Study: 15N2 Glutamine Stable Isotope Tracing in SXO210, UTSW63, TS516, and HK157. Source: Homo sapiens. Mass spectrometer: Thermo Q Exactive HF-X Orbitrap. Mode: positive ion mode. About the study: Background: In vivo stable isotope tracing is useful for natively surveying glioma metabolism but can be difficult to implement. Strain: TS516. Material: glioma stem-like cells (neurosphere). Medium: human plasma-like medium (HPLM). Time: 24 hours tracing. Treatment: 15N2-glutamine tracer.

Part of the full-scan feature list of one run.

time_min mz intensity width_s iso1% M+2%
7.59 102.055 2.7e6 9 - -
7.59 74.060 1.5e6 10 - -
7.59 83.060 1.5e6 45 - -
7.61 90.055 5.1e7 3 2 -
7.61 122.081 1.9e7 6 - -
7.61 164.029 8.8e5 8 - -
7.63 90.055 4.4e7 5 2 -
7.63 120.065 2.1e7 5 2 -
7.63 110.071 4.8e6 6 - -
7.63 178.058 7.4e5 7 - -
7.63 200.040 5.1e5 6 - -
7.65 90.055 3.1e7 7 4 -
7.65 89.071 9.0e5 46 - -
7.67 132.077 6.5e7 3 - -
7.67 110.071 1.1e7 8 3 -
7.67 180.002 5.1e5 7 - -
7.69 122.081 3.7e7 7 2 -
7.69 126.022 4.1e6 3 - -
7.69 155.080 2.9e6 9 8 52
7.69 119.104 1.9e6 9 - -
7.69 112.895 1.7e6 5 - -
7.69 96.921 1.6e6 6 - -
7.69 104.070 1.2e6 7 - -
7.69 80.948 1.0e6 6 - -
7.69 198.096 8.7e5 3 - -
7.69 302.069 5.1e5 6 - -
7.70 130.050 2.9e6 3 - -
7.70 290.133 1.3e6 6 12 -
7.72 110.027 5.0e6 3 - -
7.72 274.091 1.6e6 7 - -
7.72 333.085 7.0e5 7 16 -
7.72 713.064 6.2e5 7 - -
7.72 711.067 5.5e5 7 - -
7.74 212.094 8.9e6 9 4 2
7.74 310.112 9.4e5 7 11 10
7.74 292.101 5.5e5 7 - -
7.76 126.022 5.4e7 6 1 2
7.76 84.044 2.6e7 3 5 -
7.76 148.003 4.3e6 6 - -
7.76 163.977 1.4e6 6 - -
7.76 201.933 1.2e6 7 - -
7.78 147.076 2.3e8 3 4 -
7.78 130.050 1.4e8 5 - -
7.78 169.985 3.4e6 7 - -
7.78 185.959 2.3e6 8 - -
7.78 271.142 1.1e6 10 - -
7.78 332.955 1.0e6 6 - -
7.78 251.035 9.9e5 6 - -
7.78 348.929 9.1e5 6 - -
7.78 316.981 8.0e5 6 - -
7.78 420.013 7.4e5 3 - -
7.78 224.842 5.0e5 10 - -
7.82 84.044 3.3e7 6 4 -
7.82 354.009 6.0e5 6 - -
7.84 147.076 2.0e8 7 5 -
7.84 84.044 3.6e7 6 - -
7.84 206.124 3.1e6 9 5 -
7.84 171.076 9.1e5 10 9 -
7.86 130.050 1.1e8 7 5 -
7.86 169.058 2.4e7 6 3 -
7.86 185.032 1.5e7 6 2 3
7.86 664.114 3.5e6 10 24 6
7.86 101.071 1.5e6 10 - -
7.86 148.073 8.4e5 10 - -
7.86 151.047 8.1e5 8 - -
7.86 686.095 7.2e5 8 26 -
7.86 250.050 5.0e5 13 - -
7.88 84.044 3.0e7 8 - -
7.88 191.040 5.4e6 8 3 -
7.88 207.013 3.7e6 8 3 6
7.88 147.110 1.2e6 8 - -
7.88 359.090 1.2e6 7 11 -
7.88 375.064 9.7e5 7 11 -
7.88 152.031 5.7e5 7 - -
7.88 222.987 5.6e5 8 - -
7.88 543.114 5.4e5 6 - -
7.89 84.044 2.3e7 6 - -
7.89 147.080 7.0e5 13 - -
7.91 104.107 8.6e6 11 - -
7.91 104.070 2.1e6 5 - -
7.95 86.060 5.5e5 8 - -
7.97 76.039 2.1e6 3 - -
7.97 118.061 1.2e6 3 - -
7.97 192.998 9.8e5 6 - -
7.99 118.086 2.3e6 45 - -
7.99 155.042 1.3e6 6 - -
7.99 177.024 1.2e6 6 - -
8.03 133.061 6.7e6 8 2 -
8.03 132.076 3.2e6 6 - -
8.05 118.061 1.1e7 7 - -
8.07 76.039 1.0e7 5 1 -
8.07 271.142 1.3e6 15 - -
8.09 206.055 6.4e6 13 - -
8.09 184.077 6.0e6 7 - -
8.09 222.028 4.2e6 15 - -
8.09 243.121 4.2e6 8 - -
8.09 389.120 1.7e6 7 10 -
8.09 405.093 5.2e5 8 - -
8.11 184.068 4.4e6 8 18 -
8.11 427.104 2.3e6 7 - -
8.11 184.025 1.5e6 8 - -
8.11 184.067 1.3e6 8 - -
8.11 184.089 8.3e5 6 - -
8.13 367.138 1.1e8 7 8 1
8.13 531.134 5.3e6 6 15 -
8.13 370.051 1.6e6 17 16 -
8.13 216.062 1.5e6 8 - -
8.13 666.129 5.9e5 10 - -
8.14 184.073 6.7e8 8 5 -
8.14 348.069 5.8e7 9 7 1
8.14 262.050 1.2e7 8 3 3
8.14 124.999 5.9e6 6 - -
8.14 86.096 5.4e6 8 8 -
8.14 98.984 2.6e6 6 - -
8.14 513.137 2.0e6 9 16 -
8.14 136.061 1.8e6 9 - -
8.14 553.116 1.5e6 8 17 -
8.14 491.155 9.1e5 6 - -
8.14 591.100 8.6e5 8 - -
8.14 198.088 8.3e5 7 - -
8.14 224.842 7.3e5 15 - -
8.14 395.160 7.1e5 8 - -
8.14 233.058 6.4e5 8 - -
8.14 529.112 6.3e5 6 - -
8.16 308.090 7.9e7 9 6 2
8.16 104.107 3.4e7 6 4 -
8.16 84.044 1.4e6 5 - -
8.16 179.048 1.1e6 8 - -
8.16 386.025 5.8e5 14 - -
8.18 148.060 2.0e7 3 - -
8.18 106.050 1.1e7 6 2 -
8.20 130.050 1.0e7 3 - -
8.22 330.072 1.7e7 8 6 3
8.22 346.046 1.6e7 7 7 7
8.24 176.103 4.1e7 8 3 -
8.24 84.044 3.8e7 3 4 -
8.24 104.107 3.5e7 8 - -
8.24 159.076 2.3e7 8 4 -
8.24 102.055 7.9e6 3 3 -
8.24 113.070 1.9e6 8 - -
8.24 352.053 9.7e5 7 - -
8.26 148.060 2.9e8 5 5 -
8.26 130.050 5.0e7 3 3 -
8.26 214.058 9.0e6 6 5 4
8.26 198.084 6.2e6 7 5 -
8.26 80.049 5.7e5 8 - -
8.28 130.050 5.6e7 6 3 -
8.28 102.055 1.4e7 5 2 -
8.28 212.094 5.7e6 15 7 -
8.28 207.997 1.2e6 8 - -
8.28 186.016 8.0e5 7 - -
8.28 504.178 7.9e5 10 21 -
8.28 374.035 6.3e5 8 - -
8.28 85.028 6.2e5 7 - -
8.28 84.030 5.9e5 7 - -
8.28 234.076 5.9e5 15 - -
8.30 192.024 2.7e6 7 - -
8.30 148.064 2.2e6 5 - -
8.30 148.057 1.7e6 6 - -
8.30 148.094 1.6e6 9 - -
8.30 148.026 1.5e6 6 - -
8.30 170.042 1.5e6 6 - -
8.30 365.104 9.4e5 16 13 -
8.30 381.078 7.3e5 15 - -
8.30 148.070 5.7e5 6 - -
8.31 148.065 7.6e5 8 - -
8.33 122.081 6.1e6 10 - -
8.33 134.044 1.9e6 3 - -
8.35 144.065 8.4e6 5 3 -
8.37 162.076 3.3e7 8 4 -
8.37 98.060 1.8e6 6 4 -
8.37 200.031 1.1e6 8 - -
8.37 184.058 9.4e5 8 - -
8.39 104.107 2.8e7 15 - -
8.39 144.065 7.9e6 7 3 -
8.39 88.039 2.0e6 3 - -
8.39 116.070 1.2e6 9 - -
8.39 110.071 7.2e5 34 - -
8.41 122.081 7.8e6 5 - -
8.41 156.076 3.8e6 39 - -
8.41 250.050 2.2e6 15 - -
8.41 178.008 2.2e6 7 2 -
8.41 193.982 1.3e6 8 - -
8.41 135.048 6.7e5 6 18 -
8.41 489.112 6.1e5 8 14 -
8.43 74.023 6.8e5 7 - -
8.45 122.081 7.6e6 6 - -
8.49 331.044 4.1e6 8 6 -
8.49 276.118 5.8e5 8 9 -
8.51 353.026 1.1e6 8 8 -
8.53 205.081 5.3e5 7 - -
8.55 118.086 2.3e6 14 - -
8.57 212.052 1.3e6 4 8 -
8.60 142.026 1.4e7 10 1 -
8.60 190.070 1.1e6 7 4 -
8.60 228.026 6.9e5 7 6 6
8.64 164.008 2.9e6 9 - -
8.64 277.138 1.6e6 8 8 -
8.64 185.990 9.6e5 9 - -
8.64 201.964 8.2e5 10 - -
